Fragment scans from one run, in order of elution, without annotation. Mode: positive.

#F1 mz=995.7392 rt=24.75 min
| m/z | RA |
| :--- | :--- |
| 669.456 | 1 |
| 713.481 | 1 |
| 714.483 | 1 |
| 727.496 | 1 |
| 799.518 | 1 |
| 960.181 | 1 |
| 992.765 | 1 |
| 993.766 | 1 |
| 995.739 | 100 |

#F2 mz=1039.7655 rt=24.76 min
| m/z | RA |
| :--- | :--- |
| 757.509 | 2 |
| 758.516 | 1 |
| 759.517 | 1 |
| 771.525 | 1 |
| 772.527 | 1 |
| 829.527 | 1 |
| 843.546 | 1 |
| 844.550 | 1 |
| 1037.788 | 1 |
| 1039.765 | 100 |

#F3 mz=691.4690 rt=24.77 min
| m/z | RA |
| :--- | :--- |
| 309.281 | 1 |
| 656.448 | 3 |
| 656.950 | 2 |
| 657.452 | 1 |
| 691.470 | 100 |

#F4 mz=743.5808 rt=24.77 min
| m/z | RA |
| :--- | :--- |
| 678.460 | 2 |
| 678.962 | 1 |
| 691.469 | 4 |
| 691.971 | 4 |
| 692.474 | 2 |
| 741.524 | 3 |
| 742.027 | 3 |
| 743.581 | 100 |

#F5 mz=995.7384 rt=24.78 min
| m/z | RA |
| :--- | :--- |
| 713.481 | 1 |
| 727.498 | 1 |
| 959.678 | 1 |
| 992.766 | 1 |
| 993.765 | 2 |
| 995.739 | 100 |

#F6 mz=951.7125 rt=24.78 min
| m/z | RA |
| :--- | :--- |
| 669.456 | 1 |
| 683.467 | 1 |
| 930.296 | 1 |
| 930.627 | 2 |
| 930.964 | 1 |
| 931.295 | 1 |
| 948.741 | 3 |
| 949.747 | 5 |
| 951.712 | 100 |

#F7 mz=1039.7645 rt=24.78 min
| m/z | RA |
| :--- | :--- |
| 691.469 | 1 |
| 757.509 | 2 |
| 758.508 | 1 |
| 771.524 | 2 |
| 772.525 | 1 |
| 829.528 | 1 |
| 843.545 | 1 |
| 1037.784 | 1 |
| 1039.764 | 100 |

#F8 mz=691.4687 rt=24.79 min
| m/z | RA |
| :--- | :--- |
| 309.279 | 1 |
| 691.469 | 100 |

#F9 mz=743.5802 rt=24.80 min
| m/z | RA |
| :--- | :--- |
| 678.461 | 1 |
| 678.962 | 1 |
| 691.469 | 8 |
| 691.970 | 8 |
| 692.472 | 2 |
| 692.975 | 1 |
| 741.524 | 2 |
| 742.024 | 3 |
| 743.580 | 100 |

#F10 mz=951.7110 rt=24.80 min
| m/z | RA |
| :--- | :--- |
| 691.469 | 1 |
| 755.492 | 1 |
| 930.294 | 1 |
| 930.626 | 2 |
| 930.962 | 2 |
| 931.297 | 1 |
| 948.741 | 3 |
| 949.746 | 8 |
| 951.712 | 100 |

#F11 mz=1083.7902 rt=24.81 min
| m/z | RA |
| :--- | :--- |
| 691.465 | 2 |
| 801.536 | 2 |
| 802.541 | 1 |
| 815.548 | 2 |
| 816.553 | 1 |
| 887.571 | 1 |
| 1081.815 | 1 |
| 1083.790 | 100 |

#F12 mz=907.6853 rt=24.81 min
| m/z | RA |
| :--- | :--- |
| 905.719 | 1 |
| 907.686 | 100 |

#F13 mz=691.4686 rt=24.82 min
| m/z | RA |
| :--- | :--- |
| 307.264 | 1 |
| 309.280 | 1 |
| 691.469 | 100 |

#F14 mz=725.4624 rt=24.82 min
| m/z | RA |
| :--- | :--- |
| 691.470 | 100 |
| 691.972 | 76 |
| 692.473 | 34 |
| 692.975 | 11 |

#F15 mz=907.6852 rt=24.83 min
| m/z | RA |
| :--- | :--- |
| 905.711 | 1 |
| 907.686 | 100 |

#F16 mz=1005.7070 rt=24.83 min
| m/z | RA |
| :--- | :--- |
| 639.357 | 3 |
| 640.359 | 1 |
| 691.470 | 2 |
| 691.970 | 1 |
| 692.471 | 1 |
| 1005.708 | 100 |

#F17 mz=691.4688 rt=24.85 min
| m/z | RA |
| :--- | :--- |
| 307.265 | 1 |
| 309.280 | 1 |
| 691.470 | 100 |

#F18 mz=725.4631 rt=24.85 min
| m/z | RA |
| :--- | :--- |
| 691.470 | 100 |
| 691.971 | 82 |
| 692.473 | 36 |
| 692.974 | 11 |

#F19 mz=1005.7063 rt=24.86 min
| m/z | RA |
| :--- | :--- |
| 639.358 | 3 |
| 640.361 | 1 |
| 691.468 | 3 |
| 691.970 | 3 |
| 692.472 | 1 |
| 1005.708 | 100 |

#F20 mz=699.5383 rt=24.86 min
| m/z | RA |
| :--- | :--- |
| 309.280 | 2 |
| 664.440 | 5 |
| 664.943 | 2 |
| 665.445 | 1 |
| 669.458 | 8 |
| 669.956 | 2 |
| 697.499 | 25 |
| 698.000 | 23 |
| 699.540 | 100 |

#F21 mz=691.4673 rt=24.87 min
| m/z | RA |
| :--- | :--- |
| 307.265 | 1 |
| 309.280 | 1 |
| 691.469 | 100 |

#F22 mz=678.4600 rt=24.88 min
| m/z | RA |
| :--- | :--- |
| 95.086 | 1 |
| 283.263 | 1 |
| 307.265 | 3 |
| 308.267 | 1 |
| 309.280 | 5 |
| 310.284 | 1 |
| 675.985 | 5 |
| 676.486 | 3 |
| 678.461 | 100 |

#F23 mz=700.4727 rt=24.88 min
| m/z | RA |
| :--- | :--- |
| 309.279 | 1 |
| 331.173 | 1 |
| 664.437 | 1 |
| 664.941 | 2 |
| 665.440 | 1 |
| 669.456 | 7 |
| 669.957 | 4 |
| 670.459 | 1 |
| 697.999 | 10 |
| 698.501 | 7 |
| 700.473 | 100 |

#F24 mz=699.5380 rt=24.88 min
| m/z | RA |
| :--- | :--- |
| 281.250 | 1 |
| 307.265 | 1 |
| 309.278 | 1 |
| 664.438 | 5 |
| 664.939 | 4 |
| 665.441 | 2 |
| 669.458 | 6 |
| 669.961 | 1 |
| 697.497 | 22 |
| 697.997 | 25 |
| 699.538 | 100 |

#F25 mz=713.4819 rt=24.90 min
| m/z | RA |
| :--- | :--- |
| 307.265 | 1 |
| 309.281 | 1 |
| 678.460 | 3 |
| 678.963 | 3 |
| 679.464 | 1 |
| 713.482 | 100 |

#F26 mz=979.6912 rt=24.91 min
| m/z | RA |
| :--- | :--- |
| 639.356 | 2 |
| 640.360 | 1 |
| 977.727 | 3 |
| 979.693 | 100 |

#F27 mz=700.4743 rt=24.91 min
| m/z | RA |
| :--- | :--- |
| 307.264 | 1 |
| 309.280 | 2 |
| 331.175 | 1 |
| 664.438 | 2 |
| 664.939 | 2 |
| 665.443 | 1 |
| 669.455 | 3 |
| 669.958 | 2 |
| 670.459 | 1 |
| 697.496 | 1 |
| 698.000 | 9 |
| 698.501 | 7 |
| 700.474 | 100 |

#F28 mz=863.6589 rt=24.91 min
| m/z | RA |
| :--- | :--- |
| 861.553 | 1 |
| 861.669 | 2 |
| 863.659 | 100 |

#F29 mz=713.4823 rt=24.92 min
| m/z | RA |
| :--- | :--- |
| 307.264 | 1 |
| 309.280 | 1 |
| 678.464 | 1 |
| 713.483 | 100 |

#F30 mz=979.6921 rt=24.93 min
| m/z | RA |
| :--- | :--- |
| 639.357 | 3 |
| 640.359 | 1 |
| 959.978 | 1 |
| 977.728 | 1 |
| 979.692 | 100 |

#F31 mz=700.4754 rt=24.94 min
| m/z | RA |
| :--- | :--- |
| 81.070 | 1 |
| 307.264 | 3 |
| 308.267 | 1 |
| 309.279 | 4 |
| 310.283 | 1 |
| 664.439 | 2 |
| 664.940 | 2 |
| 665.443 | 1 |
| 669.458 | 3 |
| 669.956 | 1 |
| 697.494 | 1 |
| 697.999 | 9 |
| 698.501 | 7 |
| 700.474 | 100 |

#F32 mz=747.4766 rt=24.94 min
| m/z | RA |
| :--- | :--- |
| 713.483 | 100 |
| 713.984 | 87 |
| 714.487 | 40 |
| 714.987 | 12 |
| 715.493 | 4 |
| 745.509 | 17 |

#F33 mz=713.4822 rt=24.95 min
| m/z | RA |
| :--- | :--- |
| 307.264 | 1 |
| 309.280 | 1 |
| 713.482 | 100 |

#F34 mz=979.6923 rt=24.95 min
| m/z | RA |
| :--- | :--- |
| 639.356 | 2 |
| 640.359 | 1 |
| 959.982 | 1 |
| 977.730 | 1 |
| 979.693 | 100 |

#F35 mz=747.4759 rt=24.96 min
| m/z | RA |
| :--- | :--- |
| 713.483 | 100 |
| 713.985 | 84 |
| 714.487 | 36 |
| 714.988 | 13 |
| 715.491 | 3 |
| 745.509 | 9 |

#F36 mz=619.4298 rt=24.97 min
| m/z | RA |
| :--- | :--- |
| 617.444 | 4 |
| 619.431 | 100 |

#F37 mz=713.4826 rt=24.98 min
| m/z | RA |
| :--- | :--- |
| 271.152 | 1 |
| 307.265 | 1 |
| 309.280 | 1 |
| 713.483 | 100 |

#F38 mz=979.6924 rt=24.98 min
| m/z | RA |
| :--- | :--- |
| 639.357 | 2 |
| 640.360 | 1 |
| 977.734 | 1 |
| 979.693 | 100 |

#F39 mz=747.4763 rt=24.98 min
| m/z | RA |
| :--- | :--- |
| 713.483 | 100 |
| 713.985 | 82 |
| 714.486 | 37 |
| 714.988 | 13 |
| 715.490 | 3 |
| 745.509 | 7 |

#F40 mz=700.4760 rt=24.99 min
| m/z | RA |
| :--- | :--- |
| 283.264 | 1 |
| 307.265 | 4 |
| 308.269 | 1 |
| 309.280 | 6 |
| 310.283 | 1 |
| 664.437 | 1 |
| 664.940 | 1 |
| 669.453 | 1 |
| 698.000 | 6 |
| 698.500 | 4 |
| 700.475 | 100 |

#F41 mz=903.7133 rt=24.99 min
| m/z | RA |
| :--- | :--- |
| 713.482 | 3 |
| 713.984 | 3 |
| 714.487 | 1 |
| 714.986 | 1 |
| 901.592 | 1 |
| 903.712 | 100 |

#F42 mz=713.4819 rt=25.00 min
| m/z | RA |
| :--- | :--- |
| 271.152 | 1 |
| 307.265 | 1 |
| 309.281 | 1 |
| 713.483 | 100 |

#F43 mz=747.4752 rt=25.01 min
| m/z | RA |
| :--- | :--- |
| 713.483 | 100 |
| 713.984 | 82 |
| 714.486 | 38 |
| 714.987 | 13 |
| 715.488 | 4 |
| 745.509 | 8 |

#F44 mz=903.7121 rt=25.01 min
| m/z | RA |
| :--- | :--- |
| 389.251 | 1 |
| 447.293 | 1 |
| 505.336 | 1 |
| 713.483 | 2 |
| 713.983 | 1 |
| 714.487 | 1 |
| 901.607 | 1 |
| 903.711 | 100 |

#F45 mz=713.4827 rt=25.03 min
| m/z | RA |
| :--- | :--- |
| 307.265 | 1 |
| 309.280 | 1 |
| 713.482 | 100 |

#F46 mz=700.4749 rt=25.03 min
| m/z | RA |
| :--- | :--- |
| 283.264 | 1 |
| 307.264 | 2 |
| 309.280 | 2 |
| 615.437 | 1 |
| 664.439 | 1 |
| 664.944 | 1 |
| 697.999 | 6 |
| 698.500 | 3 |
| 700.474 | 100 |

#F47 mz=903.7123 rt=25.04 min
| m/z | RA |
| :--- | :--- |
| 713.485 | 1 |
| 713.983 | 1 |
| 901.620 | 1 |
| 903.712 | 100 |

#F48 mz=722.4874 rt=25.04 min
| m/z | RA |
| :--- | :--- |
| 219.062 | 1 |
| 309.278 | 1 |
| 615.436 | 1 |
| 691.469 | 6 |
| 691.970 | 3 |
| 692.472 | 1 |
| 707.221 | 1 |
| 707.474 | 1 |
| 719.514 | 1 |
| 720.013 | 12 |
| 720.515 | 7 |
| 722.488 | 100 |

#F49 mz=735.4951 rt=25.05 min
| m/z | RA |
| :--- | :--- |
| 271.153 | 1 |
| 309.282 | 1 |
| 700.475 | 5 |
| 700.977 | 4 |
| 701.477 | 2 |
| 701.981 | 1 |
| 733.500 | 1 |
| 733.549 | 1 |
| 735.496 | 100 |

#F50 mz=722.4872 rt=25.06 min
| m/z | RA |
| :--- | :--- |
| 219.063 | 1 |
| 281.249 | 1 |
| 309.280 | 1 |
| 615.435 | 1 |
| 691.469 | 4 |
| 691.971 | 3 |
| 706.974 | 1 |
| 707.222 | 1 |
| 707.474 | 1 |
| 720.013 | 12 |
| 720.514 | 7 |
| 722.487 | 100 |

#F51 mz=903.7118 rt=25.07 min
| m/z | RA |
| :--- | :--- |
| 331.210 | 1 |
| 903.712 | 100 |

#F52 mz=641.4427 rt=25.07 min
| m/z | RA |
| :--- | :--- |
| 72.045 | 1 |
| 254.249 | 1 |
| 283.264 | 2 |
| 609.447 | 1 |
| 639.457 | 2 |
| 639.549 | 1 |
| 641.443 | 100 |

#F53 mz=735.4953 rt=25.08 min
| m/z | RA |
| :--- | :--- |
| 307.264 | 1 |
| 309.280 | 1 |
| 700.476 | 1 |
| 700.976 | 1 |
| 735.496 | 100 |

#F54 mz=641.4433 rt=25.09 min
| m/z | RA |
| :--- | :--- |
| 254.249 | 1 |
| 282.281 | 1 |
| 283.264 | 2 |
| 638.968 | 1 |
| 639.455 | 3 |
| 641.443 | 100 |

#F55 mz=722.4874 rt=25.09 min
| m/z | RA |
| :--- | :--- |
| 271.154 | 1 |
| 307.264 | 1 |
| 309.281 | 2 |
| 691.471 | 3 |
| 691.971 | 1 |
| 706.970 | 1 |
| 707.222 | 1 |
| 707.471 | 1 |
| 707.725 | 1 |
| 719.509 | 1 |
| 720.012 | 12 |
| 720.514 | 7 |
| 722.487 | 100 |

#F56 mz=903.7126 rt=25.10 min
| m/z | RA |
| :--- | :--- |
| 735.495 | 2 |
| 735.997 | 1 |
| 736.497 | 1 |
| 901.599 | 1 |
| 903.712 | 100 |

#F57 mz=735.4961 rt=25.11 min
| m/z | RA |
| :--- | :--- |
| 307.265 | 1 |
| 309.281 | 1 |
| 735.497 | 100 |

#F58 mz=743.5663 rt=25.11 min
| m/z | RA |
| :--- | :--- |
| 708.473 | 1 |
| 709.480 | 1 |
| 709.982 | 1 |
| 713.484 | 9 |
| 713.985 | 3 |
| 725.485 | 1 |
| 725.732 | 2 |
| 725.985 | 1 |
| 726.235 | 1 |
| 741.006 | 1 |
| 741.525 | 19 |
| 742.027 | 18 |
| 743.566 | 100 |

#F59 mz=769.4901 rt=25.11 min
| m/z | RA |
| :--- | :--- |
| 735.497 | 100 |
| 735.999 | 90 |
| 736.500 | 41 |
| 737.002 | 15 |
| 737.504 | 4 |

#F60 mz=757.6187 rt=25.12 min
| m/z | RA |
| :--- | :--- |
| 691.468 | 1 |
| 691.969 | 1 |
| 721.479 | 2 |
| 721.983 | 2 |
| 722.488 | 10 |
| 722.990 | 8 |
| 723.494 | 3 |
| 723.996 | 1 |
| 724.496 | 1 |
| 754.998 | 1 |
| 755.246 | 1 |
| 755.503 | 2 |
| 755.541 | 1 |
| 755.752 | 1 |
| 756.013 | 1 |
| 757.618 | 100 |

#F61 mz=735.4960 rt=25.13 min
| m/z | RA |
| :--- | :--- |
| 271.152 | 1 |
| 307.265 | 1 |
| 309.281 | 1 |
| 735.496 | 100 |

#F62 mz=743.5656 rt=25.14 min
| m/z | RA |
| :--- | :--- |
| 375.200 | 1 |
| 709.480 | 1 |
| 713.483 | 7 |
| 713.986 | 3 |
| 725.478 | 1 |
| 725.733 | 1 |
| 725.985 | 1 |
| 741.525 | 16 |
| 742.027 | 16 |
| 743.566 | 100 |

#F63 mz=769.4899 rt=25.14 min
| m/z | RA |
| :--- | :--- |
| 735.495 | 100 |
| 735.998 | 87 |
| 736.499 | 41 |
| 737.000 | 15 |
| 737.503 | 4 |

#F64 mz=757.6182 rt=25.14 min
| m/z | RA |
| :--- | :--- |
| 691.472 | 1 |
| 721.479 | 1 |
| 721.981 | 1 |
| 722.488 | 8 |
| 722.989 | 6 |
| 723.492 | 4 |
| 723.995 | 1 |
| 755.248 | 1 |
| 755.505 | 1 |
| 756.013 | 1 |
| 757.618 | 100 |

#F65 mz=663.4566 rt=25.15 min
| m/z | RA |
| :--- | :--- |
| 631.960 | 1 |
| 660.982 | 6 |
| 661.480 | 5 |
| 663.456 | 100 |

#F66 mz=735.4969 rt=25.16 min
| m/z | RA |
| :--- | :--- |
| 307.265 | 1 |
| 309.280 | 1 |
| 735.496 | 100 |

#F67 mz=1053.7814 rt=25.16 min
| m/z | RA |
| :--- | :--- |
| 771.524 | 4 |
| 772.527 | 2 |
| 843.545 | 1 |
| 844.547 | 1 |
| 857.562 | 1 |
| 1050.736 | 1 |
| 1051.748 | 4 |
| 1051.812 | 1 |
| 1053.781 | 100 |

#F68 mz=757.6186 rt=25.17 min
| m/z | RA |
| :--- | :--- |
| 722.488 | 6 |
| 722.990 | 5 |
| 723.492 | 3 |
| 723.991 | 1 |
| 755.512 | 1 |
| 756.014 | 1 |
| 757.618 | 100 |

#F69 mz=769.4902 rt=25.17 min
| m/z | RA |
| :--- | :--- |
| 735.495 | 100 |
| 735.997 | 82 |
| 736.499 | 38 |
| 737.000 | 15 |
| 737.501 | 4 |

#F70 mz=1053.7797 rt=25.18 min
| m/z | RA |
| :--- | :--- |
| 771.523 | 4 |
| 772.527 | 2 |
| 843.545 | 1 |
| 844.549 | 1 |
| 857.563 | 1 |
| 1051.744 | 1 |
| 1053.781 | 100 |

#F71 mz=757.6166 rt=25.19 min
| m/z | RA |
| :--- | :--- |
| 722.488 | 3 |
| 722.989 | 2 |
| 723.490 | 2 |
| 723.990 | 1 |
| 757.618 | 100 |

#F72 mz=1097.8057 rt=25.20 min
| m/z | RA |
| :--- | :--- |
| 771.521 | 1 |
| 815.550 | 5 |
| 816.555 | 3 |
| 817.555 | 1 |
| 887.572 | 1 |
| 888.575 | 1 |
| 901.586 | 1 |
| 1027.767 | 1 |
| 1095.793 | 1 |
| 1097.807 | 100 |

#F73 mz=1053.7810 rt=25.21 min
| m/z | RA |
| :--- | :--- |
| 727.497 | 1 |
| 771.524 | 5 |
| 772.528 | 2 |
| 773.531 | 1 |
| 843.546 | 1 |
| 844.549 | 1 |
| 857.561 | 1 |
| 1053.780 | 100 |

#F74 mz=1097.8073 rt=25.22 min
| m/z | RA |
| :--- | :--- |
| 771.523 | 1 |
| 815.551 | 6 |
| 816.553 | 3 |
| 817.555 | 1 |
| 887.569 | 1 |
| 888.575 | 1 |
| 901.588 | 1 |
| 1097.805 | 100 |

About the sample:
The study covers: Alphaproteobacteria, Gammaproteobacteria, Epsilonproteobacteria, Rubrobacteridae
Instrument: maXis
Preparation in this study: Cultures (100 mL, mostly ASW/HD 1:10) grown 3-5 days; biomass extracted with acetone, reconstituted in acetonitrile; UPLC C18 column, positive ESI, Bruker maXis HD QToF, data-dependent MS/MS.
Material: bacterial cells
Extract: acetone extract of biomass
Method: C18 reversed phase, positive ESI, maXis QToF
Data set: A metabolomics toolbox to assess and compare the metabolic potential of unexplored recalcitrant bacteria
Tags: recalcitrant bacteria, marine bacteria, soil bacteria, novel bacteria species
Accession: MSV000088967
